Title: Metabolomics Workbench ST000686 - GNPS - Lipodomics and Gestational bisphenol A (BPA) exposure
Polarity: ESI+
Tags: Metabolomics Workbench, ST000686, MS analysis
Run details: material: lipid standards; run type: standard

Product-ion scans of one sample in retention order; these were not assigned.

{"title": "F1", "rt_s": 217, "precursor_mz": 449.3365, "peak_list": [[59.0620,100],[389.2144,3],[449.3347,57]]}

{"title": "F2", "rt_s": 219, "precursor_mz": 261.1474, "peak_list": [[54.9893,3],[56.9641,4],[98.9752,100],[99.9787,21],[116.9850,6],[140.0020,29],[141.0043,21],[158.0150,3],[158.9948,10],[159.0311,21],[159.9109,3],[159.9999,6],[160.0350,22],[177.0035,4],[177.0445,10],[177.9149,3],[178.0072,3],[178.9518,3],[200.0578,2],[200.9749,5],[201.0657,8],[201.0976,7]]}

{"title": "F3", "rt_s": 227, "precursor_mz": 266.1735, "peak_list": [[115.0747,1],[121.0297,1],[122.0310,2],[149.0222,39],[150.0259,42],[165.0037,1],[192.9578,1],[206.0869,3],[249.1655,1],[266.1714,100]]}

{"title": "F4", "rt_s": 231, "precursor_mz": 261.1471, "peak_list": [[54.9862,4],[71.9522,5],[98.9755,100],[99.9803,20],[100.0042,7],[116.9851,6],[117.9868,2],[119.0839,2],[140.0006,30],[140.9889,8],[141.0038,15],[158.0077,4],[158.9944,20],[159.0311,32],[159.9983,8],[160.0351,22],[200.0620,7],[201.0233,14],[201.0629,11],[219.0689,4]]}

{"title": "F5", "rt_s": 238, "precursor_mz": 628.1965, "peak_list": [[207.0335,3],[223.0621,25],[241.0735,7],[266.9996,17],[281.0501,16],[285.0070,5],[297.0807,8],[299.0596,6],[341.0175,12],[355.0691,82],[359.0271,6],[371.0995,100],[389.1123,4],[415.2544,2],[429.0851,9],[445.1166,20],[453.3687,2],[568.8140,4],[593.1538,10],[611.1713,7],[628.1908,47]]}

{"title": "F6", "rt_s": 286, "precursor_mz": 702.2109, "peak_list": [[73.0483,2],[149.0444,2],[207.0306,3],[223.0623,15],[225.0409,2],[266.9978,11],[281.0499,19],[285.0089,5],[297.0820,13],[299.0602,6],[315.0912,4],[341.0170,28],[355.0685,74],[359.0276,9],[371.1005,69],[429.0875,51],[445.1182,46],[503.1063,3],[519.1370,4],[651.1458,3],[667.1755,13],[702.2109,100]]}

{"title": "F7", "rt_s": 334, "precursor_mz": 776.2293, "peak_list": [[149.0424,2],[221.0834,4],[223.0618,5],[266.9971,6],[281.0497,14],[285.0060,3],[297.0814,7],[299.0611,4],[341.0174,14],[355.0693,44],[359.0258,4],[371.0991,49],[389.1095,3],[415.0330,3],[415.0585,2],[429.0861,22],[445.1185,25],[503.1044,16],[519.1344,8],[741.1939,17],[776.2283,100]]}

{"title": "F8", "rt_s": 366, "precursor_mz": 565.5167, "peak_list": [[83.0877,1],[95.0845,1],[120.9953,1],[123.1171,1],[193.0146,1],[239.2334,1],[435.2675,1],[548.4022,2],[565.5165,100]]}

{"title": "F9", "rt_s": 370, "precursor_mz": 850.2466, "peak_list": [[221.0832,1],[223.0624,4],[266.9980,4],[281.0497,9],[285.0083,1],[297.0816,4],[299.0611,2],[341.0167,10],[355.0691,43],[359.0268,3],[371.1003,31],[389.1117,1],[415.0347,2],[429.0867,17],[445.1183,19],[503.1067,6],[519.1374,3],[577.1246,3],[593.1550,1],[815.2111,14],[850.2491,100]]}

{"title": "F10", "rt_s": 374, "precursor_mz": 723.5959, "peak_list": [[510.5215,2],[516.5131,2],[534.5206,1],[540.5315,16],[664.5231,33],[723.5966,100]]}

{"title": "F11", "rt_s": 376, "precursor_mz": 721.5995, "peak_list": [[124.9996,3],[184.0724,39],[185.0751,12],[186.0766,14],[187.0805,3],[264.2616,1],[703.5834,2],[717.5900,1],[721.5996,100]]}

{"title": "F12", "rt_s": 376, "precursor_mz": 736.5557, "peak_list": [[86.0964,1],[264.2740,1],[294.2772,4],[469.8074,2],[470.3057,1],[503.2954,1],[516.5109,7],[534.5250,8],[535.5246,3],[579.5310,1],[696.4641,2],[707.0271,7],[707.5298,3],[736.5613,100]]}

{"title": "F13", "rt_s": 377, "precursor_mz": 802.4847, "peak_list": [[86.0987,2],[223.9705,11],[445.2003,8],[463.2140,5],[474.2445,10],[532.2288,18],[579.5244,5],[579.5490,1],[715.4537,44],[739.5627,2],[742.5835,4],[767.4617,3],[772.5155,4],[773.0071,2],[802.4938,100]]}

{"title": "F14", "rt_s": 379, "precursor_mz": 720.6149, "peak_list": [[125.0001,2],[184.0733,100],[185.0764,47],[186.0777,36],[187.0808,5],[702.5879,4]]}

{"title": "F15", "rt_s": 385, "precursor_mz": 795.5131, "peak_list": [[198.9729,3],[262.0493,13],[579.5312,77],[778.5550,10],[795.5086,100]]}

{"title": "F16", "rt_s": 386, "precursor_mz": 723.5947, "peak_list": [[510.5202,2],[516.5089,2],[534.5211,1],[540.5294,15],[664.5214,31],[723.5950,100]]}

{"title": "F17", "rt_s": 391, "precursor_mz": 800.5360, "peak_list": [[120.9670,1],[222.0129,13],[557.5037,3],[579.5287,4],[601.5257,1],[680.5044,1],[681.4990,8],[683.5053,1],[699.4940,2],[699.5213,1],[739.5751,2],[740.5738,19],[742.5787,3],[800.5378,100]]}

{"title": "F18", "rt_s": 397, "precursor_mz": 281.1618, "peak_list": [[57.0723,2],[121.0278,6],[122.0316,4],[123.0332,5],[149.0224,71],[150.0256,70],[151.0277,100],[161.0348,3],[205.0863,2],[206.0878,8],[207.0901,13],[221.1178,2]]}

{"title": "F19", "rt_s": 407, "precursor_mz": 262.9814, "peak_list": [[82.9982,16],[86.0980,3],[101.0077,28],[101.9520,6],[101.9723,3],[104.9920,60],[119.0176,4],[128.9556,5],[132.1368,17],[139.0378,3],[142.9701,5],[143.0170,8],[143.0545,25],[161.0653,18],[180.0135,6],[180.9743,4],[202.9231,5],[203.0307,4],[203.1122,28],[204.9375,7],[221.0835,7],[262.9802,100]]}

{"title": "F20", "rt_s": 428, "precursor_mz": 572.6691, "peak_list": [[85.0632,3],[264.2670,67],[265.2699,32],[266.2714,37],[282.2756,27],[283.2688,5],[352.2355,24],[383.3132,100],[530.4841,22],[539.4995,15],[554.4730,46],[563.5055,23]]}

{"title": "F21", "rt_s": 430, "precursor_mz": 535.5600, "peak_list": [[252.2677,11],[253.2714,11],[264.2682,96],[265.2717,100],[270.2784,2],[271.2821,2],[282.2787,16],[283.2821,16],[505.5159,7],[517.5165,22]]}

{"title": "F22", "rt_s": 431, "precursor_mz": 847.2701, "peak_list": [[264.2693,2],[334.2408,1],[538.4877,1],[547.4955,1],[553.4963,1],[562.5019,3],[563.0045,1],[571.5071,36],[572.0094,14],[629.5222,1],[845.0461,1],[847.2706,100]]}

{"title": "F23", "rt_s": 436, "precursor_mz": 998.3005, "peak_list": [[223.0633,1],[264.2670,3],[266.9991,2],[281.0505,6],[297.0818,2],[299.0598,2],[341.0169,6],[355.0694,19],[359.0288,2],[371.1004,24],[429.0887,14],[445.1200,15],[503.1066,7],[519.1359,3],[593.1521,1],[651.1509,1],[741.1987,1],[764.5207,2],[938.3460,1],[963.2515,12],[968.4380,1],[998.2872,100]]}

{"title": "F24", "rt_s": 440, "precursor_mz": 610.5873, "peak_list": [[59.0614,14],[255.2340,3],[283.2645,21],[550.3207,11],[610.5815,100]]}

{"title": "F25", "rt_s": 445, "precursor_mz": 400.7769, "peak_list": [[124.9983,2],[136.9372,3],[163.0140,6],[309.2080,100],[310.2169,5],[311.2947,3],[327.2189,46],[328.2238,6],[341.0916,12],[345.2375,2],[400.7775,27]]}

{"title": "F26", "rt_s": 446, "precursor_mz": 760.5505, "peak_list": [[184.0716,3],[445.2015,6],[463.2146,3],[492.3421,15],[493.3455,3],[569.1912,3],[578.6739,2],[579.5316,39],[580.5356,8],[603.8976,5],[604.3984,2],[625.4264,3],[628.2702,7],[671.3090,4],[672.3145,2],[715.4537,9],[716.4648,5],[717.4629,2],[739.0312,7],[739.5241,3],[758.4939,6],[760.5470,100]]}

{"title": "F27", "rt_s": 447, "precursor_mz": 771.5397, "peak_list": [[184.0740,2],[429.2355,9],[454.1968,3],[472.2787,8],[473.2760,2],[492.3418,9],[501.2967,1],[579.5311,5],[581.5360,1],[582.5336,2],[585.5358,2],[619.5372,1],[620.5282,2],[636.4164,7],[636.9134,4],[653.3057,2],[742.5323,3],[750.0176,1],[758.4944,1],[762.5928,2],[763.6107,2],[771.5388,100]]}

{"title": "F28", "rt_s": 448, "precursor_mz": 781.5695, "peak_list": [[433.2706,1],[492.2708,2],[492.3442,28],[493.3466,3],[511.3166,2],[511.8241,1],[579.5330,7],[580.5453,1],[646.4426,6],[646.9457,3],[654.2786,2],[655.2870,1],[741.4678,1],[741.4944,1],[781.5725,100]]}

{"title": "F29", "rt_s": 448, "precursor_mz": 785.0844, "peak_list": [[146.9814,19],[455.2535,2],[579.5338,8],[580.5374,23],[601.5158,19],[602.5195,55],[725.5082,25],[726.5118,100],[783.0561,5],[785.0839,11]]}

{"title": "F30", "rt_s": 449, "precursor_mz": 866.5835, "peak_list": [[579.5347,3],[601.5139,6],[725.5091,20],[784.5812,90],[785.5891,2],[866.5848,100]]}

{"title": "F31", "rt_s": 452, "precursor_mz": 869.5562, "peak_list": [[579.5308,2],[601.5138,6],[725.5064,12],[784.5801,69],[869.5579,100]]}

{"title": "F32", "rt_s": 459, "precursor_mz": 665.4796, "peak_list": [[383.1399,3],[384.1410,4],[385.1451,3],[439.2024,6],[440.2049,15],[441.2086,14],[495.2640,13],[496.2686,43],[497.2707,65],[551.3279,5],[552.3301,32],[553.3328,70],[608.3928,21],[609.3959,100]]}

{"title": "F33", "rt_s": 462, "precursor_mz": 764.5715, "peak_list": [[102.1282,19],[184.0724,98],[185.0756,28],[186.0770,13],[579.5323,100],[663.4495,6]]}

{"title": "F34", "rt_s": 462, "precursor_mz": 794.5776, "peak_list": [[132.1380,55],[184.0715,5],[493.0365,1],[579.5300,3],[609.5673,3],[699.2616,3],[699.2862,4],[717.2872,10],[734.4440,2],[734.7577,3],[758.4985,3],[759.3694,5],[764.5098,3],[764.6406,3],[784.5724,4],[794.5797,100]]}

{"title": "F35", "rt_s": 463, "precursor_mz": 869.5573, "peak_list": [[579.5355,2],[601.5148,6],[725.5060,11],[784.5798,72],[869.5580,100]]}

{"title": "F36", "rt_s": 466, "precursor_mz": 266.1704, "peak_list": [[59.0493,5],[65.0405,3],[121.0264,4],[122.0387,8],[149.0233,71],[150.0255,100],[182.9687,3],[193.9844,7],[206.0889,8],[231.1576,4],[266.1718,65]]}

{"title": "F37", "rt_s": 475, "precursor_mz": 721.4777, "peak_list": [[59.0619,1],[451.2176,7],[579.5315,1],[580.5376,14],[721.4731,100]]}

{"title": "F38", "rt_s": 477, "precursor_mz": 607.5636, "peak_list": [[57.0742,1],[95.0875,1],[123.1161,1],[165.1666,1],[281.2846,1],[327.0729,1],[383.1445,2],[439.1991,3],[495.2633,4],[551.3047,1],[551.3317,3],[607.5635,100]]}

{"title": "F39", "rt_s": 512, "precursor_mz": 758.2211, "peak_list": [[147.0650,1],[149.0443,1],[207.0314,1],[221.0838,3],[225.0417,1],[239.0937,1],[266.9983,1],[281.0504,16],[295.1021,1],[299.0610,5],[326.9665,1],[341.0174,7],[355.0692,6],[359.0290,2],[369.1218,1],[415.0357,6],[429.0881,10],[503.1068,14],[741.1945,1],[758.2214,100]]}

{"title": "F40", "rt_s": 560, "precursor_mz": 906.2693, "peak_list": [[207.0317,1],[221.0838,3],[225.0424,1],[239.0942,1],[266.9983,1],[281.0508,4],[295.1024,1],[299.0610,1],[341.0177,5],[355.0694,14],[359.0275,1],[369.1203,1],[400.9843,1],[415.0362,1],[429.0883,21],[489.0559,1],[503.1068,2],[577.1233,1],[651.1440,1],[889.2311,1],[906.2587,100]]}

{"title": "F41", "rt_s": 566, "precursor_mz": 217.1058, "peak_list": [[74.9327,2],[96.9950,1],[98.9754,12],[127.0719,1],[128.0594,3],[155.0680,5],[156.9322,2],[157.0199,14],[174.9808,1],[175.0260,5],[199.0940,1],[217.1043,100]]}

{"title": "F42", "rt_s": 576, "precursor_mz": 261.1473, "peak_list": [[98.9755,100],[99.9785,34],[116.9850,11],[140.0010,42],[140.9633,7],[140.9787,5],[141.0054,18],[158.9951,11],[159.0154,4],[159.0318,22],[159.9954,12],[160.0351,20],[177.0065,6],[177.0422,5],[178.0059,9],[178.0441,6],[200.0628,9],[200.9512,5],[201.0112,14],[201.0662,14],[220.0919,4],[242.9730,12]]}

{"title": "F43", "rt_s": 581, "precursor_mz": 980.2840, "peak_list": [[147.0627,1],[207.0284,1],[221.0821,3],[239.0908,1],[281.0497,7],[295.1014,2],[299.0601,2],[341.0193,3],[355.0686,9],[359.0230,1],[369.1189,1],[415.0357,2],[429.0867,13],[503.1040,12],[651.1349,1],[725.1586,1],[920.5538,1],[963.2509,2],[977.1550,1],[980.2748,100]]}

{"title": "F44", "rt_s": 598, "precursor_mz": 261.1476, "peak_list": [[54.9874,5],[98.9748,100],[99.9778,25],[116.9852,5],[118.9687,5],[140.0006,26],[140.9572,8],[140.9865,5],[141.0040,34],[158.9919,16],[159.0333,26],[159.9980,18],[160.0358,28],[177.0428,14],[178.0492,8],[200.0610,13],[200.9215,13],[201.0174,5],[201.0631,10],[220.0918,8],[237.9665,6],[242.9727,12]]}

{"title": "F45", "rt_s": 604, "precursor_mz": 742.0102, "peak_list": [[495.4434,1],[576.8461,1],[577.8513,32],[579.5385,1],[601.5224,1],[621.7548,1],[659.9301,13],[681.7939,1],[707.5151,1],[723.7213,1],[725.5247,1],[742.0069,100]]}

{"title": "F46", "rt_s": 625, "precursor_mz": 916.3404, "peak_list": [[610.8724,12],[611.8782,89],[612.8846,83],[613.8901,44],[614.8941,5],[913.3871,2],[916.3374,100]]}

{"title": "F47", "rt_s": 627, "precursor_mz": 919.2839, "peak_list": [[612.8838,8],[613.8895,74],[614.8930,100],[615.8969,13],[916.3889,3]]}

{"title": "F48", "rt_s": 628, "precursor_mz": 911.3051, "peak_list": [[605.8410,2],[606.8458,19],[607.8529,24],[608.8588,21],[609.8655,17],[610.8713,13],[611.8781,10],[612.8837,6],[613.8925,2],[911.3080,100]]}

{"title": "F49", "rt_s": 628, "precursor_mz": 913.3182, "peak_list": [[607.8528,2],[608.8599,27],[609.8661,31],[610.8724,26],[611.8784,16],[612.8848,10],[613.8889,4],[913.3209,100]]}

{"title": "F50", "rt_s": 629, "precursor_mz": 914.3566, "peak_list": [[608.8591,9],[609.8661,90],[610.8723,100],[611.8783,74],[612.8845,41],[613.8903,16],[614.8917,2]]}

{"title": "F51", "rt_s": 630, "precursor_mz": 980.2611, "peak_list": [[281.0495,2],[355.0679,2],[429.0878,2],[503.1068,2],[613.8873,5],[614.8834,1],[634.8676,4],[920.2884,3],[920.6843,2],[922.2988,40],[923.3058,60],[980.2583,100]]}

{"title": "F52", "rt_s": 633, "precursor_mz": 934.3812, "peak_list": [[612.8841,2],[613.8900,26],[614.8943,2],[628.9114,4],[629.9178,53],[630.9217,5],[934.3782,100]]}

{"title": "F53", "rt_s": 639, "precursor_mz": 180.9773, "peak_list": [[54.9849,12],[56.9663,4],[61.0666,25],[71.9532,4],[98.8981,9],[98.9751,100],[105.0709,5],[117.0567,9],[121.1295,6],[123.0417,10],[139.9236,14],[139.9713,10],[140.0005,21],[153.0700,4],[158.0109,7],[180.9781,20]]}

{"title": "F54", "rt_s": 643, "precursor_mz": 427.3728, "peak_list": [[57.0734,3],[71.0863,7],[105.0301,6],[111.0431,3],[121.0271,11],[121.1004,8],[139.1120,16],[149.0225,63],[185.1172,93],[203.1287,12],[203.1405,3],[262.9798,4],[297.2430,11],[307.0110,6],[315.2547,20],[324.3235,6],[344.9836,8],[345.9852,6],[367.3240,6],[384.9956,4],[409.3873,4],[427.3762,100]]}

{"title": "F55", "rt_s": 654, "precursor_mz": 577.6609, "peak_list": [[99.1117,100]]}

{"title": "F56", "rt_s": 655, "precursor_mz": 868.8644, "peak_list": [[579.5326,29],[580.5366,94],[581.5394,100]]}

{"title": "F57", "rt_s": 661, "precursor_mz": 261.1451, "peak_list": [[56.9672,9],[98.9759,100],[99.9783,27],[116.9914,7],[140.0004,38],[140.9627,10],[140.9776,9],[141.0049,17],[141.0154,4],[158.9966,13],[159.0325,26],[159.0851,5],[159.9973,10],[160.0338,8],[160.0461,5],[178.0439,7],[200.0547,7],[200.9230,18],[201.0410,5],[201.0611,9],[220.1039,4],[242.9724,30]]}

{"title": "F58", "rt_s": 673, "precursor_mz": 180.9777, "peak_list": [[54.9881,10],[56.9667,3],[61.0664,17],[62.9345,3],[71.9536,6],[77.0395,3],[79.0531,6],[80.9501,6],[98.8979,6],[98.9757,100],[103.9545,3],[105.0331,4],[121.1222,23],[121.9636,3],[123.0797,11],[138.9676,4],[139.9225,14],[139.9671,6],[140.0010,26],[153.0652,4],[158.0128,4],[180.9767,15]]}

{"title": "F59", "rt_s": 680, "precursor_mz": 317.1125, "peak_list": [[80.9488,2],[88.1133,4],[98.9745,5],[154.9326,3],[172.9484,2],[174.0129,2],[237.0944,2],[253.1944,3],[256.9320,2],[256.9643,35],[257.0446,4],[257.0638,2],[257.1238,5],[257.1974,2],[257.2460,3],[258.2464,2],[271.2037,3],[272.9573,2],[274.9736,20],[275.1119,2],[299.1594,4],[317.1144,100]]}

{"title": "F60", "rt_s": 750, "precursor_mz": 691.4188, "peak_list": [[301.1398,36],[413.2650,100],[691.4164,25]]}
